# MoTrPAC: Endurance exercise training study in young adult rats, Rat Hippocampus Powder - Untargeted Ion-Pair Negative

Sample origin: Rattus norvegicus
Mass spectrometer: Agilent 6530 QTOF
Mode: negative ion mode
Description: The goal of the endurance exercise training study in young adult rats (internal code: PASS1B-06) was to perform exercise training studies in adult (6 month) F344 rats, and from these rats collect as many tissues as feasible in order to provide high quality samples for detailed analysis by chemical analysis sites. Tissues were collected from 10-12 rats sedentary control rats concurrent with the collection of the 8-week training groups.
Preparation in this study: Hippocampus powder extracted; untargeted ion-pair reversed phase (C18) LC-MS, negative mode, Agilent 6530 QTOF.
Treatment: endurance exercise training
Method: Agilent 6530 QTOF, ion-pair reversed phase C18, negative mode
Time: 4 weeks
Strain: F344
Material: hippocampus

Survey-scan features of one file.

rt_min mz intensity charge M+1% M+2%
13.68 681.027 2.6e3 - - -
13.68 743.040 2.6e3 1 64 -
13.68 837.062 2.4e3 - - -
13.68 831.059 2.3e3 - - -
13.68 843.061 2.2e3 - - -
13.68 653.024 2.0e3 - - -
13.68 794.051 1.9e3 - - -
13.68 796.044 1.8e3 - - -
13.68 889.071 1.7e3 - - -
13.68 770.045 1.7e3 - - -
13.68 764.055 1.7e3 - - -
13.68 690.049 1.6e3 - - -
13.68 444.161 1.5e3 - - -
13.68 882.067 1.4e3 - - -
13.68 430.292 1.3e3 - - -
13.68 947.080 1.2e3 - - -
13.68 569.015 1.1e3 - - -
13.70 359.184 3.3e3 - - -
13.70 661.027 2.1e3 - - -
13.70 746.046 2.1e3 - - -
13.70 712.043 2.0e3 - - -
13.70 762.055 1.8e3 - - -
13.70 814.059 1.8e3 - - -
13.70 671.036 1.7e3 - - -
13.70 820.063 1.7e3 - - -
13.70 720.042 1.7e3 - - -
13.70 635.027 1.6e3 - - -
13.70 603.020 1.5e3 - - -
13.70 654.033 1.5e3 - - -
13.70 670.027 1.3e3 - - -
13.70 636.017 1.2e3 - - -
13.70 571.024 1.2e3 - - -
13.70 662.040 1.2e3 - - -
13.70 930.068 1.1e3 - - -
13.70 945.069 1.1e3 - - -
13.72 729.034 2.9e3 1 53 -
13.72 835.060 2.3e3 - - -
13.72 845.045 2.2e3 - - -
13.72 649.022 2.1e3 - - -
13.72 685.030 2.0e3 - - -
